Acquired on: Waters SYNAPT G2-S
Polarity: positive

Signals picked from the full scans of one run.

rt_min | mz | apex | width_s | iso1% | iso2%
2.67 | 137.097 | 1.8e3 | 49 | - | -
2.67 | 253.143 | 1.8e3 | 41 | - | -
2.67 | 201.956 | 1.5e3 | 205 | - | -
2.67 | 453.173 | 1.1e3 | 29 | - | -
2.67 | 221.117 | 8.9e2 | 90 | - | -
2.75 | 133.065 | 2.0e3 | 66 | - | -
2.75 | 147.117 | 1.6e3 | 62 | - | -
2.75 | 163.112 | 1.5e3 | 62 | - | -
2.75 | 151.113 | 1.3e3 | 37 | - | -
2.75 | 234.082 | 1.0e3 | 45 | - | -
2.80 | 206.012 | 1.8e3 | 15 | - | -
2.89 | 279.094 | 1.8e3 | 94 | - | -
2.89 | 315.124 | 1.4e3 | 45 | - | -
2.89 | 171.118 | 5.7e2 | 53 | - | -
2.94 | 233.118 | 1.8e3 | 17 | - | -
2.94 | 219.174 | 8.9e2 | 57 | - | -
3.00 | 203.179 | 1.9e3 | 15 | - | -
3.00 | 417.210 | 1.7e3 | 20 | - | -
3.00 | 161.133 | 1.3e3 | 57 | - | -
3.00 | 125.097 | 7.7e2 | 57 | - | -
3.00 | 131.049 | 7.3e2 | 24 | - | -
3.00 | 307.152 | 7.1e2 | 20 | - | -
3.00 | 368.139 | 4.9e2 | 28 | - | -
3.08 | 306.136 | 8.5e2 | 33 | - | -
3.08 | 297.167 | 8.4e2 | 25 | - | -
3.08 | 357.152 | 7.9e2 | 25 | - | -
3.08 | 335.146 | 5.2e2 | 68 | - | -
3.14 | 429.116 | 1.4e3 | 20 | - | -
3.14 | 319.132 | 1.3e3 | 25 | - | -
3.14 | 265.143 | 1.2e3 | 17 | - | -
3.14 | 136.932 | 1.2e3 | 198 | - | -
3.14 | 226.085 | 9.2e2 | 37 | - | -
3.14 | 243.120 | 8.2e2 | 20 | - | -
3.14 | 313.161 | 8.1e2 | 21 | - | -
3.14 | 170.098 | 7.7e2 | 37 | - | -
3.14 | 289.107 | 6.6e2 | 17 | - | -
3.14 | 385.186 | 6.3e2 | 33 | - | -
3.14 | 217.105 | 6.1e2 | 25 | - | -
3.14 | 467.147 | 5.6e2 | 37 | - | -
3.22 | 201.126 | 1.9e3 | 33 | - | -
3.22 | 269.150 | 1.8e3 | 28 | - | -
3.22 | 327.106 | 1.7e3 | 25 | - | -
3.22 | 187.112 | 1.6e3 | 20 | - | -
3.22 | 219.138 | 1.4e3 | 17 | - | -
3.22 | 431.184 | 1.3e3 | 17 | - | -
3.22 | 337.163 | 1.3e3 | 28 | - | -
3.22 | 231.139 | 9.7e2 | 28 | - | -
3.22 | 481.217 | 7.1e2 | 33 | - | -
3.22 | 203.143 | 5.5e2 | 32 | - | -
3.22 | 223.063 | 3.5e2 | 41 | - | -
3.22 | 124.957 | 3.5e2 | 20 | - | -
3.28 | 454.212 | 1.4e3 | 32 | - | -
3.28 | 279.122 | 9.3e2 | 28 | - | -
3.28 | 231.099 | 8.5e2 | 48 | - | -
3.36 | 305.187 | 1.8e3 | 15 | - | -
3.36 | 233.154 | 1.1e3 | 65 | - | -
3.36 | 273.167 | 1.0e3 | 17 | - | -
3.36 | 195.137 | 8.2e2 | 45 | - | -
3.36 | 293.173 | 8.1e2 | 37 | - | -
3.36 | 333.132 | 5.3e2 | 33 | - | -
3.42 | 225.044 | 1.9e3 | 32 | - | -
3.42 | 203.070 | 1.4e3 | 40 | - | -
3.42 | 282.132 | 1.3e3 | 32 | - | -
3.42 | 331.173 | 1.3e3 | 23 | - | -
3.42 | 429.184 | 1.3e3 | 41 | - | -
3.42 | 288.127 | 1.0e3 | 28 | - | -
3.42 | 229.142 | 9.1e2 | 37 | - | -
3.42 | 162.056 | 5.5e2 | 23 | - | -
3.42 | 179.918 | 4.7e2 | 157 | - | -
3.42 | 433.183 | 4.4e2 | 35 | - | -
3.42 | 413.176 | 4.1e2 | 41 | - | -
3.47 | 209.079 | 2.0e3 | 15 | - | -
3.47 | 136.077 | 1.5e3 | 23 | - | -
3.47 | 231.061 | 8.6e2 | 32 | - | -
3.47 | 169.123 | 6.2e2 | 40 | - | -
3.47 | 263.126 | 5.1e2 | 53 | - | -
3.47 | 102.014 | 3.9e2 | 48 | - | -
3.55 | 309.168 | 1.7e3 | 32 | - | -
3.55 | 379.100 | 1.5e3 | 20 | - | -
3.55 | 401.142 | 1.5e3 | 28 | - | -
3.55 | 416.076 | 9.7e2 | 28 | - | -
3.55 | 408.132 | 6.5e2 | 48 | - | -
3.55 | 368.143 | 6.3e2 | 37 | - | -
3.55 | 221.155 | 5.2e2 | 61 | - | -
3.61 | 259.096 | 1.5e3 | 37 | - | -
3.61 | 355.172 | 1.1e3 | 25 | - | -
3.61 | 431.188 | 9.4e2 | 32 | - | -
3.61 | 221.082 | 6.9e2 | 73 | - | -
3.61 | 385.185 | 5.9e2 | 36 | - | -
3.61 | 217.088 | 4.4e2 | 40 | - | -
3.61 | 294.138 | 2.9e2 | 17 | - | -
3.69 | 499.115 | 2.0e3 | 17 | - | -
3.69 | 231.102 | 1.2e3 | 20 | - | -
3.75 | 233.117 | 1.9e3 | 17 | - | -
3.75 | 165.055 | 1.8e3 | 20 | - | -
3.75 | 324.066 | 6.1e2 | 50 | - | -
3.75 | 215.107 | 6.0e2 | 48 | - | -
3.75 | 161.133 | 4.4e2 | 56 | - | -
3.75 | 150.914 | 3.4e2 | 56 | - | -
3.83 | 405.115 | 1.8e3 | 15 | - | -
3.83 | 252.045 | 1.1e3 | 28 | - | -
3.83 | 365.120 | 8.3e2 | 32 | - | -
3.83 | 219.102 | 5.4e2 | 68 | - | -
3.83 | 339.179 | 4.0e2 | 53 | - | -
3.83 | 139.112 | 3.7e2 | 40 | - | -
3.89 | 423.126 | 1.8e3 | 32 | - | -
3.89 | 191.144 | 1.7e3 | 20 | - | -
3.89 | 295.115 | 1.6e3 | 33 | - | -
3.89 | 397.146 | 1.5e3 | 20 | - | -
3.89 | 217.032 | 1.3e3 | 16 | - | -
3.89 | 217.104 | 6.0e2 | 36 | - | -
3.89 | 147.044 | 3.3e2 | 36 | - | -
3.89 | 177.903 | 2.6e2 | 28 | - | -
3.94 | 367.136 | 1.3e3 | 12 | - | -
3.94 | 236.939 | 1.3e3 | 137 | - | -
3.94 | 181.933 | 1.1e3 | 174 | - | -
3.94 | 187.127 | 4.6e2 | 16 | - | -
4.02 | 158.962 | 1.1e3 | 210 | - | -
4.02 | 523.252 | 1.1e3 | 36 | - | -
4.02 | 174.129 | 3.7e2 | 65 | - | -
4.02 | 214.987 | 3.3e2 | 32 | - | -
4.08 | 189.092 | 1.4e3 | 33 | - | -
4.08 | 454.207 | 1.2e3 | 20 | - | -
4.08 | 233.116 | 1.2e3 | 33 | - | -
4.08 | 245.118 | 1.1e3 | 21 | - | -
4.08 | 345.154 | 1.0e3 | 16 | - | -
4.08 | 289.104 | 8.7e2 | 16 | - | -
4.08 | 182.059 | 7.4e2 | 85 | - | -
4.08 | 144.993 | 7.1e2 | 182 | - | -
4.08 | 563.244 | 4.5e2 | 28 | - | -
4.08 | 281.070 | 4.3e2 | 25 | - | -
4.08 | 193.917 | 3.7e2 | 25 | - | -
4.08 | 282.220 | 3.4e2 | 28 | - | -
4.08 | 447.162 | 3.1e2 | 28 | - | -
4.16 | 175.149 | 1.4e3 | 25 | - | -
4.16 | 294.171 | 1.0e3 | 21 | - | -
4.16 | 465.138 | 9.1e2 | 32 | - | -
4.16 | 222.960 | 5.0e2 | 129 | - | -
4.22 | 149.097 | 1.8e3 | 17 | - | -
4.22 | 363.216 | 1.1e3 | 25 | - | -
4.22 | 237.110 | 1.1e3 | 21 | - | -
4.22 | 227.127 | 1.0e3 | 28 | - | -
4.22 | 247.893 | 3.4e2 | 53 | - | -
4.30 | 159.117 | 1.9e3 | 15 | - | -
4.30 | 201.128 | 1.9e3 | 40 | - | -
4.30 | 143.086 | 1.9e3 | 33 | - | -
4.30 | 205.123 | 1.9e3 | 36 | - | -
4.30 | 132.081 | 1.5e3 | 28 | - | -
4.30 | 131.086 | 1.5e3 | 15 | - | -
4.30 | 221.078 | 1.4e3 | 40 | - | -
4.30 | 157.102 | 1.3e3 | 37 | - | -
4.30 | 128.063 | 1.3e3 | 28 | - | -
4.30 | 109.102 | 1.3e3 | 24 | - | -
4.30 | 235.096 | 1.2e3 | 20 | - | -
4.30 | 161.097 | 1.2e3 | 33 | - | -
4.30 | 183.116 | 1.1e3 | 36 | - | -
4.30 | 181.123 | 8.9e2 | 45 | - | -
4.30 | 263.127 | 7.8e2 | 32 | - | -
4.30 | 171.117 | 7.7e2 | 25 | - | -
4.30 | 217.034 | 7.3e2 | 20 | - | -
4.30 | 207.138 | 7.2e2 | 36 | - | -
4.30 | 237.148 | 7.0e2 | 48 | - | -
4.30 | 115.040 | 6.4e2 | 33 | - | -
4.30 | 217.086 | 6.2e2 | 32 | - | -
4.36 | 455.186 | 2.1e3 | 17 | - | -
4.36 | 177.128 | 1.9e3 | 25 | - | -
4.36 | 191.107 | 1.4e3 | 25 | - | -
4.36 | 370.223 | 1.3e3 | 28 | - | -
4.36 | 233.119 | 9.7e2 | 32 | - | -
4.36 | 173.097 | 8.7e2 | 20 | - | -
4.36 | 293.174 | 5.6e2 | 28 | - | -
4.42 | 233.154 | 1.2e3 | 24 | - | -
4.42 | 342.228 | 6.6e2 | 28 | - | -
4.42 | 193.932 | 3.8e2 | 40 | - | -
4.42 | 103.956 | 3.7e2 | 116 | - | -
4.42 | 192.930 | 3.2e2 | 36 | - | -
4.49 | 147.118 | 1.9e3 | 28 | - | -
4.49 | 175.112 | 1.3e3 | 25 | - | -
4.49 | 309.167 | 1.2e3 | 16 | - | -
4.49 | 211.133 | 8.9e2 | 17 | - | -
4.49 | 307.152 | 8.1e2 | 36 | - | -
4.49 | 147.998 | 6.6e2 | 25 | - | -
4.49 | 285.076 | 5.9e2 | 36 | - | -
4.49 | 313.161 | 4.6e2 | 41 | - | -
4.49 | 152.986 | 4.4e2 | 49 | - | -
4.55 | 167.974 | 9.2e2 | 45 | - | -
4.55 | 154.967 | 8.6e2 | 60 | - | -
4.55 | 113.940 | 7.3e2 | 48 | - | -
4.55 | 123.118 | 3.2e2 | 23 | - | -
4.63 | 297.168 | 1.9e3 | 28 | - | -
4.63 | 235.133 | 1.9e3 | 25 | - | -
4.63 | 163.076 | 1.8e3 | 12 | - | -
4.63 | 151.923 | 1.7e3 | 169 | - | -
4.63 | 285.186 | 1.5e3 | 53 | - | -
4.63 | 308.152 | 1.4e3 | 21 | - | -
4.63 | 114.972 | 9.6e2 | 219 | - | -
4.63 | 149.907 | 4.0e2 | 121 | - | -
4.63 | 270.908 | 4.0e2 | 105 | - | -
4.63 | 177.957 | 3.2e2 | 73 | - | -
4.69 | 208.944 | 1.9e3 | 165 | - | -
4.69 | 291.122 | 1.6e3 | 48 | - | -
4.69 | 130.967 | 1.5e3 | 173 | - | -
4.69 | 192.949 | 1.3e3 | 177 | - | -
4.69 | 125.987 | 1.1e3 | 262 | - | -
4.69 | 209.940 | 1.1e3 | 88 | - | -
4.69 | 413.176 | 4.5e2 | 60 | - | -
4.69 | 116.951 | 2.5e2 | 56 | - | -
4.77 | 112.957 | 1.6e3 | 189 | - | -
4.77 | 209.928 | 8.7e2 | 84 | - | -
4.77 | 269.911 | 7.6e2 | 136 | - | -
4.77 | 286.921 | 6.7e2 | 68 | - | -
4.77 | 236.167 | 4.2e2 | 60 | - | -
4.77 | 287.917 | 3.5e2 | 76 | - | -
4.77 | 280.097 | 2.4e2 | 44 | - | -
4.83 | 413.142 | 2.0e3 | 20 | - | -
4.83 | 245.895 | 1.8e3 | 156 | - | -
4.83 | 349.090 | 1.6e3 | 16 | - | -
4.83 | 223.171 | 7.3e2 | 28 | - | -
4.83 | 471.183 | 6.6e2 | 20 | - | -
4.83 | 150.915 | 4.2e2 | 64 | - | -
4.83 | 129.070 | 3.7e2 | 44 | - | -
4.83 | 399.199 | 2.7e2 | 23 | - | -
4.88 | 171.149 | 7.3e2 | 118 | - | -
4.88 | 309.937 | 6.3e2 | 96 | - | -
4.88 | 193.132 | 5.1e2 | 36 | - | -
4.88 | 427.196 | 4.3e2 | 61 | - | -
4.88 | 188.938 | 3.7e2 | 121 | - | -
4.88 | 415.192 | 2.5e2 | 28 | - | -
4.96 | 233.077 | 2.0e3 | 20 | - | -
4.96 | 218.929 | 1.4e3 | 182 | - | -
4.96 | 197.082 | 1.1e3 | 16 | - | -
4.96 | 451.191 | 5.4e2 | 40 | - | -
4.96 | 223.908 | 5.2e2 | 121 | - | -
4.96 | 184.886 | 5.0e2 | 157 | - | -
4.96 | 282.222 | 4.3e2 | 40 | - | -
4.96 | 191.932 | 4.2e2 | 33 | - | -
4.96 | 195.088 | 3.5e2 | 59 | - | -
4.96 | 209.202 | 2.9e2 | 20 | - | -
4.96 | 102.014 | 2.7e2 | 81 | - | -
4.96 | 175.148 | 2.6e2 | 28 | - | -
5.02 | 383.133 | 2.0e3 | 21 | - | -
5.02 | 289.103 | 1.6e3 | 12 | - | -
5.02 | 207.101 | 1.4e3 | 25 | - | -
5.02 | 316.213 | 7.5e2 | 31 | - | -
5.02 | 138.991 | 5.5e2 | 136 | - | -
5.02 | 156.891 | 4.6e2 | 72 | - | -
5.02 | 138.965 | 3.6e2 | 76 | - | -
5.02 | 110.009 | 3.6e2 | 61 | - | -
5.02 | 469.172 | 3.4e2 | 64 | - | -
5.02 | 311.083 | 3.2e2 | 23 | - | -
5.02 | 232.987 | 3.0e2 | 44 | - | -
5.02 | 263.904 | 2.2e2 | 20 | - | -
5.02 | 124.965 | 2.1e2 | 28 | - | -
5.02 | 279.118 | 1.7e2 | 36 | - | -
5.10 | 167.918 | 1.6e3 | 169 | - | -
5.10 | 159.957 | 8.1e2 | 198 | - | -
5.10 | 247.888 | 4.2e2 | 51 | - | -
5.10 | 275.890 | 2.0e2 | 33 | - | -
5.16 | 217.159 | 1.6e3 | 25 | - | -
5.16 | 235.169 | 1.5e3 | 33 | - | -
5.16 | 117.936 | 1.2e3 | 174 | - | -
5.16 | 142.967 | 9.2e2 | 233 | - | -
5.16 | 131.951 | 8.0e2 | 226 | - | -
5.16 | 124.957 | 6.2e2 | 121 | - | -
5.16 | 290.858 | 5.6e2 | 154 | - | -
5.16 | 246.895 | 4.0e2 | 109 | - | -
5.16 | 288.924 | 2.5e2 | 33 | - | -
5.16 | 177.957 | 2.0e2 | 28 | - | -
5.23 | 407.133 | 1.9e3 | 20 | - | -
5.23 | 126.972 | 1.9e3 | 120 | - | -
5.23 | 137.060 | 1.9e3 | 31 | - | -
5.23 | 455.190 | 1.6e3 | 15 | - | -
5.23 | 149.060 | 1.6e3 | 20 | - | -
5.23 | 231.101 | 1.2e3 | 15 | - | -
5.23 | 177.092 | 1.1e3 | 23 | - | -
5.23 | 189.092 | 1.1e3 | 28 | - | -
5.23 | 261.113 | 9.8e2 | 25 | - | -
5.23 | 110.976 | 8.2e2 | 28 | - | -
5.23 | 131.050 | 4.3e2 | 36 | - | -
5.23 | 193.918 | 4.2e2 | 77 | - | -
5.23 | 109.065 | 2.2e2 | 20 | - | -
5.23 | 185.115 | 2.1e2 | 25 | - | -
5.29 | 425.138 | 1.4e3 | 25 | - | -
5.29 | 279.867 | 4.2e2 | 31 | - | -
5.29 | 213.924 | 4.0e2 | 116 | - | -
5.29 | 196.097 | 3.7e2 | 28 | - | -
5.29 | 108.082 | 2.7e2 | 28 | - | -
5.35 | 254.024 | 1.8e3 | 25 | - | -
5.35 | 191.941 | 1.7e3 | 141 | - | -
5.35 | 345.181 | 1.4e3 | 33 | 25 | -
5.35 | 239.059 | 1.4e3 | 20 | - | -
5.35 | 141.959 | 1.3e3 | 157 | - | -
5.35 | 168.103 | 6.3e2 | 25 | - | -
5.35 | 116.976 | 3.1e2 | 44 | - | -
5.35 | 220.113 | 2.6e2 | 36 | - | -
5.35 | 141.070 | 2.3e2 | 16 | - | -
5.35 | 195.931 | 2.1e2 | 41 | - | -
5.43 | 107.050 | 1.1e3 | 20 | - | -
5.43 | 181.073 | 4.6e2 | 93 | - | -
5.43 | 197.909 | 4.0e2 | 56 | - | -
5.49 | 473.198 | 1.8e3 | 25 | - | -
5.49 | 250.900 | 1.3e3 | 116 | - | -
5.49 | 225.148 | 6.9e2 | 28 | - | -
5.62 | 277.144 | 1.5e3 | 12 | - | -
5.62 | 373.146 | 7.3e2 | 16 | - | -
5.62 | 227.884 | 5.7e2 | 109 | - | -
5.62 | 135.993 | 5.4e2 | 153 | - | -
5.62 | 101.941 | 4.4e2 | 166 | - | -
5.62 | 214.918 | 3.5e2 | 77 | - | -
5.70 | 327.168 | 1.4e3 | 50 | - | -
5.70 | 269.907 | 5.1e2 | 60 | - | -
5.76 | 125.097 | 1.9e3 | 25 | - | -
5.76 | 111.969 | 4.4e2 | 141 | - | -
5.82 | 425.141 | 1.8e3 | 24 | - | -
5.82 | 149.060 | 1.2e3 | 24 | - | -
5.82 | 530.249 | 5.9e2 | 17 | - | -
5.82 | 187.127 | 5.8e2 | 73 | - | -
5.90 | 236.167 | 9.6e2 | 24 | - | -
5.90 | 414.269 | 9.4e2 | 45 | - | -
5.90 | 301.073 | 6.6e2 | 41 | - | -
5.96 | 309.130 | 1.7e3 | 13 | - | -
5.96 | 187.112 | 1.7e3 | 50 | - | -
5.96 | 263.126 | 1.6e3 | 41 | - | -
5.96 | 245.117 | 1.6e3 | 25 | - | -
5.96 | 453.166 | 8.5e2 | 32 | - | -
6.04 | 221.154 | 1.9e3 | 53 | - | -
6.04 | 499.213 | 1.5e3 | 44 | - | -
6.04 | 236.169 | 1.1e3 | 69 | - | -
6.10 | 385.147 | 1.8e3 | 37 | - | -
6.10 | 365.194 | 1.4e3 | 86 | - | -
6.10 | 121.066 | 9.9e2 | 69 | - | -
6.10 | 219.175 | 8.9e2 | 20 | - | -
6.10 | 379.174 | 7.2e2 | 57 | - | -
6.10 | 177.091 | 6.9e2 | 20 | - | -
6.10 | 311.183 | 6.5e2 | 25 | - | -
6.18 | 483.147 | 2.0e3 | 29 | - | -
6.18 | 219.138 | 1.8e3 | 44 | - | -
6.18 | 537.265 | 1.8e3 | 24 | - | -
6.18 | 435.161 | 1.7e3 | 45 | - | -
6.18 | 360.183 | 1.3e3 | 29 | - | -
6.18 | 501.212 | 1.2e3 | 37 | - | -
6.18 | 115.055 | 1.0e3 | 79 | - | -
6.18 | 166.085 | 1.0e3 | 227 | - | -
6.18 | 117.070 | 9.1e2 | 81 | - | -
6.18 | 169.102 | 7.7e2 | 49 | - | -
6.24 | 151.112 | 1.9e3 | 32 | - | -
6.24 | 109.102 | 1.7e3 | 49 | - | -
6.24 | 189.090 | 1.5e3 | 42 | - | -
6.24 | 141.071 | 1.2e3 | 78 | - | -
6.24 | 527.245 | 1.1e3 | 41 | - | -
6.24 | 129.069 | 9.8e2 | 69 | - | -
6.24 | 179.107 | 9.3e2 | 53 | - | -
6.24 | 277.108 | 8.2e2 | 41 | - | -
6.24 | 159.081 | 6.8e2 | 24 | - | -
6.30 | 297.222 | 1.6e3 | 32 | - | -
6.30 | 118.066 | 1.5e3 | 82 | - | -
6.30 | 105.071 | 1.5e3 | 82 | - | -
6.30 | 479.184 | 1.4e3 | 41 | - | -
6.30 | 157.102 | 1.2e3 | 69 | - | -
6.30 | 397.256 | 1.1e3 | 29 | - | -
6.30 | 185.132 | 1.0e3 | 61 | - | -
6.30 | 195.138 | 1.0e3 | 66 | - | -
6.30 | 454.178 | 8.5e2 | 32 | - | -
6.30 | 137.097 | 8.2e2 | 70 | - | -
6.30 | 205.122 | 8.0e2 | 78 | - | -
6.30 | 417.188 | 7.9e2 | 29 | - | -
6.30 | 425.178 | 7.7e2 | 45 | - | -
6.30 | 107.050 | 7.5e2 | 41 | - | -
6.30 | 495.221 | 7.1e2 | 34 | - | -
6.30 | 197.132 | 6.1e2 | 66 | - | -
6.38 | 139.112 | 2.0e3 | 24 | - | -
6.38 | 327.144 | 1.9e3 | 17 | - | -
6.38 | 292.158 | 1.7e3 | 25 | - | -
6.38 | 171.118 | 1.6e3 | 29 | - | -
6.38 | 161.097 | 1.4e3 | 49 | - | -
6.38 | 335.148 | 1.4e3 | 29 | - | -
6.38 | 493.167 | 1.3e3 | 20 | - | -
6.38 | 249.185 | 1.2e3 | 61 | - | -
6.38 | 177.128 | 1.2e3 | 74 | - | -
6.38 | 423.197 | 1.2e3 | 45 | - | -
6.38 | 203.143 | 1.1e3 | 53 | - | -
6.38 | 175.149 | 9.8e2 | 91 | - | -
6.38 | 317.138 | 7.8e2 | 29 | - | -
6.38 | 154.967 | 7.0e2 | 49 | - | -
6.38 | 191.144 | 6.1e2 | 61 | - | -
6.44 | 354.227 | 1.9e3 | 24 | - | -
6.44 | 123.118 | 1.8e3 | 53 | - | -
6.44 | 521.235 | 1.6e3 | 29 | - | -
6.44 | 341.157 | 1.4e3 | 24 | - | -
6.44 | 285.185 | 1.3e3 | 44 | - | -
6.44 | 163.112 | 1.3e3 | 41 | - | -
6.44 | 393.224 | 1.2e3 | 71 | - | -
6.44 | 325.199 | 8.0e2 | 50 | - | -
6.44 | 351.214 | 7.4e2 | 62 | - | -
6.44 | 259.131 | 7.2e2 | 54 | - | -
6.44 | 351.180 | 6.7e2 | 53 | - | -
6.44 | 196.976 | 5.4e2 | 29 | - | -
6.52 | 481.204 | 2.0e3 | 29 | - | -
6.52 | 107.086 | 2.0e3 | 57 | - | -
6.52 | 215.107 | 1.7e3 | 54 | - | -
